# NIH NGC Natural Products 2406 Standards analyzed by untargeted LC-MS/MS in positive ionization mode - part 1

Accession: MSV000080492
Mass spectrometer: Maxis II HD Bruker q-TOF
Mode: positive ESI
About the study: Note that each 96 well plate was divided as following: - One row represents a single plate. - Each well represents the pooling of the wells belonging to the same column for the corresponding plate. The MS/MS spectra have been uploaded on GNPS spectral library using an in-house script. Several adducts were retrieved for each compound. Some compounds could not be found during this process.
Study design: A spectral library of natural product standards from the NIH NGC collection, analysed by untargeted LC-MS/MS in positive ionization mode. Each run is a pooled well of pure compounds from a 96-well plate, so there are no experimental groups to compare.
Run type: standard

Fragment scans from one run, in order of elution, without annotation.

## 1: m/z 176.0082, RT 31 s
m/e	95.007	116.004	86.992	104.012	125.009	117.003	89.021	86.002	124.990
rel. int.	1.000	0.522	0.264	0.230	0.218	0.146	0.114	0.101	0.084

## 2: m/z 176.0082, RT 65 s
m/e	95.010	104.019	94.981	116.007	147.004	146.003	102.954	86.062	125.010
rel. int.	1.000	0.331	0.225	0.177	0.125	0.107	0.080	0.066	0.054

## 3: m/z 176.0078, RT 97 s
m/e	95.010	104.016	86.003	125.010	128.015	87.932	146.010	86.987	118.991	105.014
rel. int.	1.000	0.401	0.182	0.143	0.118	0.116	0.102	0.092	0.088	0.081

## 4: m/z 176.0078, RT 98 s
m/e	95.008	104.014	116.006	116.999	86.000	96.005	125.010	86.994	99.044
rel. int.	1.000	0.472	0.346	0.183	0.106	0.095	0.089	0.086	0.055

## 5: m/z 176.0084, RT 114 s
m/e	95.008	95.999	104.013	86.005	125.008	116.003	146.003	86.993	77.988	85.976
rel. int.	1.000	0.690	0.619	0.339	0.277	0.211	0.151	0.109	0.081	0.079

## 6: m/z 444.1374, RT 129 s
m/e	229.050	366.101	257.046	95.064	110.071	286.073	367.111	174.066	398.104	368.128
rel. int.	1.000	0.238	0.222	0.168	0.168	0.163	0.144	0.130	0.130	0.115

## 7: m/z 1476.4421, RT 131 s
m/e	275.055	307.081	229.049	276.058	308.085	506.118	416.087	509.126	297.036	294.028
rel. int.	1.000	0.767	0.356	0.170	0.126	0.054	0.052	0.051	0.047	0.047

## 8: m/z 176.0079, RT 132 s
m/e	95.008	86.004	104.015	96.000	107.989	116.003	87.003	146.006	106.999	99.003
rel. int.	1.000	0.752	0.627	0.243	0.162	0.114	0.110	0.109	0.093	0.083

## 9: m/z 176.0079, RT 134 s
m/e	95.009	104.013	116.006	86.001	96.001	125.011	106.997	109.984	95.031	103.925
rel. int.	1.000	0.345	0.194	0.154	0.144	0.095	0.066	0.062	0.057	0.054

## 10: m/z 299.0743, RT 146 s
m/e	153.018	143.034	222.223	205.198	149.135	107.086	107.016	125.024	123.118	154.004
rel. int.	1.000	0.379	0.184	0.176	0.142	0.136	0.109	0.090	0.084	0.063

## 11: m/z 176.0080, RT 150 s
m/e	95.010	104.013	116.007	86.003	86.994	117.005	74.971	97.002	124.984	108.002
rel. int.	1.000	0.328	0.243	0.236	0.136	0.106	0.099	0.095	0.088	0.085

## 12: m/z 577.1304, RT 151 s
m/e	271.062	272.066	289.073	153.018	439.016	317.066	271.162	274.990	183.040	301.989
rel. int.	1.000	0.252	0.203	0.149	0.065	0.053	0.049	0.048	0.047	0.046

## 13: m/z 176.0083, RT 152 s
m/e	95.009	104.015	116.006	146.009	86.003	86.992	95.062	94.982	85.958	138.976
rel. int.	1.000	0.425	0.375	0.264	0.155	0.083	0.062	0.060	0.057	0.045

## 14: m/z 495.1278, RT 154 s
m/e	417.119	367.084	161.059	132.057	418.119	179.034	192.078	399.108	207.029	177.054
rel. int.	1.000	0.642	0.358	0.303	0.294	0.260	0.244	0.221	0.209	0.155

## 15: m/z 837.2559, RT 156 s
m/e	197.107	371.150	257.082	225.102	156.081	213.103	198.110	451.165	372.153	185.106
rel. int.	1.000	0.401	0.331	0.227	0.210	0.166	0.127	0.119	0.078	0.059

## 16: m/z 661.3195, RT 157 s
m/e	197.108	371.149	156.081	225.103	213.101	198.111	451.163	185.109	288.113	129.069
rel. int.	1.000	0.316	0.254	0.183	0.166	0.164	0.112	0.091	0.081	0.057

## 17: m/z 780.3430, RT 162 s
m/e	520.237	148.040	521.241	218.051	216.028	502.226	106.028	234.043	266.077
rel. int.	1.000	0.312	0.190	0.089	0.084	0.074	0.048	0.048	0.044

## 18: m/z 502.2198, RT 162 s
m/e	266.082	213.104	106.028	254.093	163.038	185.109	484.196	238.084	95.049	272.110
rel. int.	1.000	0.691	0.623	0.448	0.377	0.333	0.330	0.303	0.257	0.245

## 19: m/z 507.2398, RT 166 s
m/e	171.091	199.086	256.108	172.094	489.232	144.082	200.090	490.234	163.092
rel. int.	1.000	0.760	0.249	0.169	0.161	0.067	0.062	0.056	0.043

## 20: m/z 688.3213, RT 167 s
m/e	626.326	644.334	185.097	502.239	149.095	627.335	688.318	645.343	567.260	215.138
rel. int.	1.000	0.545	0.428	0.272	0.250	0.228	0.226	0.215	0.184	0.137

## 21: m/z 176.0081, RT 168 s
m/e	95.009	104.012	86.004	96.000	125.012	116.007	107.001	146.007	137.002	77.988
rel. int.	1.000	0.429	0.308	0.175	0.158	0.109	0.097	0.073	0.056	0.055

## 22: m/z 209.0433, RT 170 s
m/e	209.044	181.053	135.008	126.028	92.015	95.013	152.009	149.021	136.012	123.009
rel. int.	1.000	0.276	0.182	0.144	0.136	0.136	0.123	0.119	0.108	0.094

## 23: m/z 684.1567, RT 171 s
m/e	209.043	210.049	407.062	151.038	352.071	375.034	393.050	353.230	389.056	357.024
rel. int.	1.000	0.310	0.177	0.128	0.125	0.091	0.077	0.069	0.045	0.042

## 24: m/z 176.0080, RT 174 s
m/e	95.009	104.014	116.005	96.000	85.995	146.006	76.998	134.879	78.982	77.918
rel. int.	1.000	0.431	0.262	0.200	0.199	0.144	0.078	0.071	0.046	0.041

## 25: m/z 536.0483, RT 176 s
m/e	536.049	443.995	416.015	476.024	418.003	441.988	442.989	387.003	148.037	500.024
rel. int.	1.000	0.149	0.147	0.131	0.103	0.075	0.069	0.068	0.062	0.062

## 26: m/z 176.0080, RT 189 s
m/e	95.009	104.014	116.006	86.003	146.008	125.009	107.992	100.983	77.984	96.003
rel. int.	1.000	0.366	0.176	0.174	0.104	0.104	0.093	0.070	0.061	0.051

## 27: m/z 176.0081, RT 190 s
m/e	95.009	116.006	104.013	86.003	77.988	96.006	109.006	108.991	78.023	137.004
rel. int.	1.000	0.801	0.495	0.289	0.275	0.168	0.132	0.131	0.110	0.078

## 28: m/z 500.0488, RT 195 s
m/e	276.052	368.007	384.003	353.996	441.039	340.999	217.038	438.047	368.998	500.048
rel. int.	1.000	0.412	0.353	0.348	0.322	0.290	0.224	0.224	0.169	0.166

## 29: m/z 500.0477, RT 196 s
m/e	276.052	368.009	384.004	353.991	368.999	441.037	340.992	450.013	339.978	438.054
rel. int.	1.000	0.751	0.537	0.448	0.370	0.363	0.320	0.290	0.265	0.255

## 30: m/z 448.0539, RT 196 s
m/e	339.991	366.977	355.014	324.968	340.994	296.974	341.990	399.005	320.047	367.980
rel. int.	1.000	0.437	0.418	0.191	0.171	0.142	0.138	0.113	0.086	0.069
